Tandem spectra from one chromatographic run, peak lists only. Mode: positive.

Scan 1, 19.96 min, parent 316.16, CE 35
101.04;4%
136.36;5%
136.98;28%
252.93;2%
271.10;4%
274.97;3%
298.05;26%
298.94;100%
301.11;2%

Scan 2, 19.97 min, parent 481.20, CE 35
137.06;4%
147.00;4%
165.00;15%
183.00;100%

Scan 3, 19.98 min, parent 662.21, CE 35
224.98;10%
241.09;11%
258.86;13%
287.05;47%
305.00;79%
323.00;30%
389.05;16%
396.67;14%
415.16;24%
450.69;60%
478.86;100%
607.90;11%
608.76;10%
626.48;14%

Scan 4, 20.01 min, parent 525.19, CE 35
165.05;20%
183.12;100%
506.98;3%

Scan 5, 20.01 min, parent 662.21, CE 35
228.62;10%
259.02;24%
268.87;15%
287.01;69%
305.07;39%
322.07;10%
322.95;43%
415.15;9%
432.92;10%
450.87;21%
478.95;100%
480.66;9%
608.69;10%
626.49;24%

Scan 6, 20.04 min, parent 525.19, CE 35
146.99;3%
165.02;10%
183.04;100%

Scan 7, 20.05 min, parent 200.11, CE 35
80.99;5%
82.78;6%
96.81;6%
108.00;10%
111.00;10%
136.01;5%
154.09;6%
155.89;10%
158.00;10%
159.00;29%
164.03;15%
172.14;8%
182.13;68%
183.05;100%

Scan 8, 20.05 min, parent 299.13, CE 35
100.93;10%
136.90;29%
253.19;13%
255.15;8%
257.07;6%
258.06;13%
263.26;10%
270.89;11%
280.63;33%
281.25;90%
283.17;100%
284.25;10%
290.33;5%
297.08;14%

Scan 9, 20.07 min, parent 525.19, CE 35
165.00;22%
182.99;100%
345.07;5%
506.84;3%

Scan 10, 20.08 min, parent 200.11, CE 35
84.09;11%
93.92;6%
96.61;6%
97.92;8%
120.94;9%
121.93;11%
153.99;16%
156.12;10%
157.98;11%
158.99;31%
164.08;10%
172.08;18%
182.02;100%
183.07;90%

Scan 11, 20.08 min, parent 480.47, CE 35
147.14;3%
164.84;11%
182.06;100%
182.99;9%
184.16;19%
283.95;4%
347.22;7%
403.08;3%
416.24;8%
437.48;8%
457.49;8%
462.05;14%
463.17;10%

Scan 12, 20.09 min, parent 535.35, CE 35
267.09;24%
281.15;58%
298.79;5%
353.11;5%
518.77;12%
519.38;100%

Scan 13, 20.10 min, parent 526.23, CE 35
165.01;16%
166.26;8%
183.09;100%
184.07;64%
320.02;7%
345.99;10%
365.17;8%
373.76;9%
392.02;11%
447.23;11%
465.24;13%
482.83;13%
507.35;6%
508.23;10%

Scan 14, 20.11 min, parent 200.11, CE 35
83.00;8%
84.95;8%
110.90;11%
116.12;11%
122.08;9%
129.49;9%
139.93;8%
155.93;8%
158.82;22%
164.16;13%
170.19;11%
181.97;42%
183.05;100%
191.19;10%

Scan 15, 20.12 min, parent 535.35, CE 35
265.02;2%
267.05;9%
281.12;46%
353.13;3%
519.27;100%

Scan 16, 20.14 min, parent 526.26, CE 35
165.32;31%
166.24;13%
183.09;100%
184.08;65%
346.23;5%
352.23;5%
363.90;19%
365.29;13%
381.89;5%
417.76;5%
428.02;9%
466.82;4%
482.25;7%
490.04;11%

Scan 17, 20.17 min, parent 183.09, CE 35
129.05;3%
137.03;17%
141.97;3%
146.95;16%
164.91;100%

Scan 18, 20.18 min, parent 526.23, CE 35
164.88;10%
165.97;18%
181.18;8%
183.06;100%
183.95;64%
347.33;10%
350.14;4%
364.09;5%
365.24;12%
395.97;3%
437.36;6%
453.26;12%
506.95;4%
508.30;14%

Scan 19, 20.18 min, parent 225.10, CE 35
105.04;5%
114.97;3%
118.98;4%
137.01;3%
146.99;3%
150.98;4%
165.10;7%
179.09;10%
181.06;3%
189.11;8%
197.02;8%
206.99;100%
208.94;31%
210.99;4%

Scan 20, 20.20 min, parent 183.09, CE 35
128.95;3%
137.01;18%
141.90;5%
146.96;19%
164.99;100%

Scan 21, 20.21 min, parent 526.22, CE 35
165.00;10%
181.86;4%
182.98;100%
184.08;37%
347.28;7%
350.20;5%
352.06;5%
361.33;4%
365.14;20%
383.93;4%
407.26;8%
421.16;3%
444.95;5%
509.40;10%

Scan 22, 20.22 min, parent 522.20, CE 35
284.06;4%
301.23;4%
305.91;5%
325.01;63%
330.98;8%
341.29;7%
342.72;100%
356.33;5%
386.03;6%
426.08;4%
437.43;9%
475.84;4%
491.73;7%
504.37;17%

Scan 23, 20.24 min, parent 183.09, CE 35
129.02;3%
137.10;18%
141.98;3%
147.01;16%
164.93;100%

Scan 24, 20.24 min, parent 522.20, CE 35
162.74;2%
324.42;25%
325.07;55%
338.77;2%
341.52;16%
342.75;100%
373.91;6%
424.32;4%
485.68;8%
486.44;2%
487.04;5%
504.01;25%
504.88;3%

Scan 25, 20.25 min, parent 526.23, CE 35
165.05;9%
166.03;13%
183.00;100%
184.11;28%
347.42;17%
351.88;6%
363.86;13%
364.85;45%
365.55;5%
391.84;10%
393.42;5%
428.15;27%
479.71;18%
507.41;8%

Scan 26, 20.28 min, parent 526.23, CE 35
164.98;17%
166.27;7%
182.99;100%
184.05;53%
195.32;6%
245.93;5%
288.06;4%
334.19;5%
345.41;12%
347.24;21%
363.02;4%
365.30;49%
472.84;4%
508.20;22%

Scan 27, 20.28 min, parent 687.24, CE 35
268.12;4%
288.52;6%
289.25;7%
325.03;81%
342.80;7%
345.16;7%
360.71;8%
493.98;8%
505.22;5%
511.17;4%
524.76;100%
525.37;6%
541.21;4%
651.03;4%

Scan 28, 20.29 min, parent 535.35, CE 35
248.90;2%
267.09;11%
281.19;43%
298.60;3%
519.29;100%

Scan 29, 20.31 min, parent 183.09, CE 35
129.03;3%
137.06;17%
142.01;4%
147.01;18%
164.99;100%

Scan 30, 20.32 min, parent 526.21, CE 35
165.22;6%
183.08;79%
184.10;55%
331.67;5%
345.06;4%
347.14;4%
365.14;100%
392.32;8%
394.42;4%
417.50;8%
426.00;6%
428.09;4%
467.09;6%
508.02;10%

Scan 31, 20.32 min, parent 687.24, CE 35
270.85;2%
288.86;11%
324.98;78%
342.54;5%
343.16;9%
345.32;3%
504.73;4%
510.02;4%
521.35;2%
525.01;100%
534.65;4%
559.11;6%
597.02;3%
624.91;6%

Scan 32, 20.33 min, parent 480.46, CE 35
147.06;13%
148.12;23%
165.07;44%
166.09;13%
182.15;29%
183.05;100%
184.05;46%
317.00;12%
383.15;12%
383.98;17%
391.01;14%
420.97;21%
436.05;19%
462.14;20%

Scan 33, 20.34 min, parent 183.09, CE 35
129.02;4%
137.08;17%
141.88;4%
146.95;18%
165.02;100%

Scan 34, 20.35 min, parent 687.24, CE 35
270.89;11%
324.87;80%
325.51;5%
341.97;6%
342.92;13%
344.97;32%
462.66;3%
507.09;3%
524.81;100%
525.45;5%
553.25;3%
589.18;4%
623.05;6%
642.99;4%

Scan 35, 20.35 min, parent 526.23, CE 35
165.35;15%
165.95;13%
183.04;47%
183.97;36%
270.02;4%
306.71;4%
340.62;11%
347.20;7%
363.95;3%
365.13;100%
396.32;6%
443.19;26%
479.66;10%
508.07;14%

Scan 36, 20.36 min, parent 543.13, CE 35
183.08;2%
363.12;5%
381.08;100%

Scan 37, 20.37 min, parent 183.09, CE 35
128.86;4%
137.10;17%
141.83;4%
147.00;20%
164.94;100%

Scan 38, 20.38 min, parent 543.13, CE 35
183.08;2%
381.09;100%

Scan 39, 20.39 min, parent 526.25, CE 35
165.12;14%
165.96;10%
183.08;70%
183.97;48%
202.65;6%
327.58;6%
339.34;8%
345.12;7%
347.13;55%
365.21;100%
384.07;14%
392.17;9%
393.73;5%
448.16;9%

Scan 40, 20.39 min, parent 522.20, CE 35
183.09;31%
184.07;7%
324.92;27%
325.87;37%
342.44;80%
343.21;15%
343.82;100%
363.52;23%
390.28;6%
424.97;7%
442.02;6%
487.90;12%
504.91;47%
505.83;14%

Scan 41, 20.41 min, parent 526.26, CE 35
165.04;6%
166.02;8%
183.07;77%
183.99;41%
347.19;29%
349.92;2%
355.20;4%
365.17;100%
382.17;5%
398.23;4%
419.76;2%
467.01;6%
481.87;3%
509.40;7%

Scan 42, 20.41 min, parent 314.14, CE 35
98.94;12%
116.98;100%
134.83;2%
260.71;6%
272.93;2%
277.76;12%
278.77;40%
286.25;3%
295.68;7%
296.52;34%
300.21;4%

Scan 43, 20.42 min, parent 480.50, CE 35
146.98;9%
148.09;8%
164.99;11%
166.10;8%
182.02;46%
183.01;83%
184.05;100%
218.07;5%
257.72;4%
298.10;11%
318.12;7%
347.09;10%
461.94;23%
463.34;5%

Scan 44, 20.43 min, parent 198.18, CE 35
69.03;55%
81.01;43%
82.91;94%
93.02;36%
94.99;50%
96.93;98%
99.85;40%
107.01;56%
110.99;32%
113.99;25%
121.04;60%
127.93;32%
163.13;34%
179.98;100%

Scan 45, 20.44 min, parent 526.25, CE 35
164.96;13%
183.01;60%
184.01;40%
273.20;7%
340.66;11%
347.32;14%
350.05;7%
363.00;5%
363.80;7%
365.16;100%
461.25;10%
467.55;7%
490.82;8%
508.21;16%

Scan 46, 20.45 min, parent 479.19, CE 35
137.06;3%
165.06;15%
183.01;100%
460.96;10%

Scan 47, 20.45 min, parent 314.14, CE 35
98.94;21%
116.95;100%
134.93;4%
183.10;2%
261.17;3%
269.05;2%
271.18;5%
277.54;11%
278.17;6%
278.82;51%
286.39;7%
295.92;21%
296.61;30%
300.18;3%

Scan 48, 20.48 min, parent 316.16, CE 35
118.32;2%
119.02;3%
136.90;78%
270.47;3%
271.25;2%
273.25;2%
297.13;10%
297.81;8%
298.77;100%
300.25;3%

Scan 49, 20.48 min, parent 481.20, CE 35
137.00;3%
147.04;4%
165.01;18%
182.98;100%

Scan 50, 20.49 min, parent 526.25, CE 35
183.09;61%
184.01;100%
272.04;14%
275.72;11%
342.10;18%
347.03;29%
350.12;11%
351.91;38%
363.91;23%
365.34;40%
392.20;12%
412.35;9%
466.97;14%
507.33;9%

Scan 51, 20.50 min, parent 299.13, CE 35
100.94;8%
118.94;19%
136.89;77%
225.33;12%
239.21;8%
255.00;12%
263.25;9%
271.14;20%
280.18;15%
281.12;100%
282.01;10%
283.04;95%
284.12;10%
297.08;10%

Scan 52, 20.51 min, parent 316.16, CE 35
118.82;4%
136.98;61%
271.20;3%
296.89;3%
297.84;15%
298.69;100%

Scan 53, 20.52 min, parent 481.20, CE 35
147.06;4%
164.96;18%
182.96;100%

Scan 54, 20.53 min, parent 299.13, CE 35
101.07;14%
118.80;10%
136.97;100%
229.07;10%
239.03;12%
253.00;35%
255.20;9%
256.93;10%
263.22;9%
280.28;33%
281.22;90%
283.13;74%
284.06;9%
299.03;9%

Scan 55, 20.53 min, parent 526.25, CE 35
165.12;20%
166.10;32%
183.13;100%
184.15;86%
273.97;18%
276.31;15%
347.21;18%
349.88;20%
352.07;67%
364.32;37%
454.06;25%
480.79;18%
481.95;21%
508.01;39%

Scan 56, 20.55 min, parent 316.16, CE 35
100.93;2%
118.94;5%
136.97;66%
296.48;3%
297.75;14%
298.78;100%

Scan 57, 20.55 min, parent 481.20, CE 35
137.02;4%
147.01;4%
165.05;16%
183.07;100%

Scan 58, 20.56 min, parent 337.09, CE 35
130.99;15%
149.04;15%
175.17;51%
187.14;7%
211.20;6%
219.05;7%
260.95;7%
275.16;8%
277.10;8%
291.18;41%
293.11;8%
301.30;18%
309.08;22%
318.91;100%

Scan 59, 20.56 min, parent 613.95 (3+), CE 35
244.18;32%
265.11;44%
346.15;40%
363.99;47%
434.12;85%
528.25;35%
535.90;45%
541.96;44%
595.95;100%

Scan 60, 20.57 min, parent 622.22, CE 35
211.13;10%
228.91;9%
255.07;24%
264.89;31%
322.80;100%
396.87;14%
418.74;12%
436.55;9%
453.96;22%
454.78;60%
472.18;7%
585.62;9%
586.54;41%
604.27;20%

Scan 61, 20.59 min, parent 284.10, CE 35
104.97;11%
126.93;3%
230.89;15%
247.23;3%
248.80;100%
265.86;13%
270.07;3%

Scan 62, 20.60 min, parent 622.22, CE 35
255.11;14%
264.99;13%
322.85;100%
397.00;17%
418.81;28%
453.71;12%
454.68;67%
472.25;22%
481.19;17%
482.22;33%
514.25;11%
568.84;12%
586.74;64%
604.38;78%

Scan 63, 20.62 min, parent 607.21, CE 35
284.74;100%
311.15;12%
322.83;36%
325.09;38%
342.61;44%
377.36;12%
379.26;29%
416.84;14%
418.85;13%
444.98;15%
456.90;47%
474.41;96%
475.09;70%
589.23;23%

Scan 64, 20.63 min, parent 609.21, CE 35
216.92;10%
247.18;27%
265.09;43%
267.07;21%
278.25;13%
311.22;62%
340.70;24%
377.16;13%
441.84;13%
475.94;21%
491.02;14%
573.50;9%
589.21;20%
593.36;100%

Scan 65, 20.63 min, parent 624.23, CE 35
284.96;18%
310.08;4%
312.20;7%
313.57;5%
314.20;7%
315.38;5%
326.35;3%
342.60;5%
370.36;4%
416.96;9%
474.68;25%
492.00;7%
550.73;4%
606.75;100%

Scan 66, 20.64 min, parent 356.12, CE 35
141.09;3%
142.11;4%
163.05;3%
177.02;49%
194.14;2%
208.24;3%
296.26;4%
314.30;12%
332.07;4%
333.24;3%
337.28;10%
337.99;10%
338.61;100%
340.27;3%

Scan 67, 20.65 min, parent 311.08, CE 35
144.91;3%
162.97;25%
180.16;6%
181.02;100%
235.04;16%
293.07;6%

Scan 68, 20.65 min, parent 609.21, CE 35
253.34;48%
265.05;100%
271.27;18%
287.03;26%
311.05;51%
355.11;64%
380.33;25%
401.22;26%
420.81;22%
475.18;38%
491.24;16%
573.39;25%
591.30;55%
593.35;91%

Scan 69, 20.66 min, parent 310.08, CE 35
145.04;2%
161.98;12%
163.04;22%
179.96;100%
181.02;44%
234.02;16%
235.06;8%
291.02;4%
292.09;9%

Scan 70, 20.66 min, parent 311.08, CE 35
144.92;2%
146.01;2%
163.00;20%
164.05;20%
164.94;2%
180.99;81%
181.98;100%
183.03;3%
235.06;6%
236.04;21%
276.15;3%
294.04;13%

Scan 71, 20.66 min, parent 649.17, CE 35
245.16;41%
257.14;49%
277.51;36%
291.15;72%
311.26;73%
353.22;43%
467.50;64%
500.01;41%
515.13;100%
517.22;73%
519.05;57%
533.43;39%
541.02;57%
597.17;42%

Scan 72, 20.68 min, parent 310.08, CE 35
144.98;2%
161.92;14%
163.02;22%
180.01;100%
180.99;46%
233.99;15%
235.08;8%
291.20;3%
292.12;10%

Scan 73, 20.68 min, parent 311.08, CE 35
144.97;3%
146.02;2%
162.94;20%
163.99;23%
180.92;86%
181.95;100%
182.95;2%
235.02;5%
236.08;21%
276.10;2%
294.24;11%

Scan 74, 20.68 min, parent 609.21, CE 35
225.13;9%
228.86;15%
264.98;50%
311.18;52%
313.19;8%
341.07;8%
349.01;8%
355.31;51%
446.89;16%
474.81;8%
475.45;8%
476.78;20%
555.44;22%
593.20;100%

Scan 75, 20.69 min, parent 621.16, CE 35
180.98;5%
235.04;4%
311.03;100%
481.15;4%
602.54;5%
603.36;13%

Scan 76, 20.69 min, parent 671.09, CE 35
237.15;5%
433.00;3%
528.98;100%
546.16;15%
546.99;95%

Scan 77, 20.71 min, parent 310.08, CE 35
144.97;3%
162.01;14%
162.95;25%
179.99;100%
180.97;51%
234.00;15%
235.08;10%
291.09;2%
292.15;11%

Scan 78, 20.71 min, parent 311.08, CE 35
145.95;2%
162.97;23%
164.03;20%
180.98;83%
182.00;100%
183.07;4%
235.06;7%
236.08;20%
276.08;3%
294.09;15%

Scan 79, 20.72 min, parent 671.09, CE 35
237.07;5%
433.01;2%
529.00;96%
546.19;9%
546.97;100%

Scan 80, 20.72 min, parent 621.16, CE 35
181.11;8%
235.13;6%
275.08;2%
293.24;5%
311.08;100%
311.87;2%
323.14;4%
369.46;3%
377.06;2%
445.32;2%
459.39;4%
481.14;4%
487.06;3%
603.40;22%

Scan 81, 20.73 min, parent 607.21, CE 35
265.04;87%
271.00;46%
284.82;80%
364.86;44%
379.40;63%
443.12;63%
444.92;100%
456.88;81%
458.26;64%
459.26;54%
473.12;59%
474.95;75%
545.24;38%
548.17;42%

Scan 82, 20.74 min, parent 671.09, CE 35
237.15;7%
529.02;98%
546.89;100%
548.03;2%

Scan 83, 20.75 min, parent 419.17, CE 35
137.07;9%
147.08;3%
165.02;13%
183.06;100%
375.17;3%
401.03;4%

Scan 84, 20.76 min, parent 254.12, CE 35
122.99;6%
124.06;6%
145.00;3%
162.84;4%
176.09;3%
193.20;4%
195.08;3%
207.35;3%
208.08;12%
218.61;6%
219.23;5%
226.23;6%
236.10;52%
236.90;100%

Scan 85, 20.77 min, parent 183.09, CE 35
128.95;2%
137.01;19%
141.96;2%
147.06;12%
164.92;100%

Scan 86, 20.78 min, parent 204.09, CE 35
59.93;69%
84.96;19%
95.89;17%
113.99;59%
125.96;72%
126.97;16%
138.06;30%
144.00;25%
145.05;61%
155.95;26%
162.97;36%
168.01;100%
186.00;80%
186.96;24%

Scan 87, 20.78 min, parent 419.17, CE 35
137.04;8%
146.97;2%
165.04;15%
182.99;100%
375.28;4%
400.99;3%

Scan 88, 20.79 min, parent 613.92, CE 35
182.92;53%
256.80;23%
269.14;67%
271.06;21%
298.57;100%
315.33;39%
410.02;72%
421.09;22%
432.33;73%
451.38;35%
470.31;35%
482.37;40%
556.17;22%
595.38;33%

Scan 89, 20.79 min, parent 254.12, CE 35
122.94;3%
162.58;3%
189.92;2%
197.03;2%
208.07;4%
210.12;4%
218.13;6%
218.88;10%
226.37;7%
231.03;3%
235.89;20%
236.76;100%

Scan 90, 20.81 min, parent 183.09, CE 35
129.01;3%
137.00;18%
141.83;2%
147.06;13%
164.90;100%

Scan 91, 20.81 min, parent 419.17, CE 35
137.02;5%
165.05;16%
183.01;100%
375.20;4%
401.22;4%

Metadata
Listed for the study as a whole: Petroselinum crispum, blank sample
Instrument: LTQ-FT (Thermo Fisher Scientific)
Sample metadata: cultivar: Paramount; treatment: greenhouse grown, 15N labeled; organism: Petroselinum crispum
Dataset: LC-MS analysis of parsley
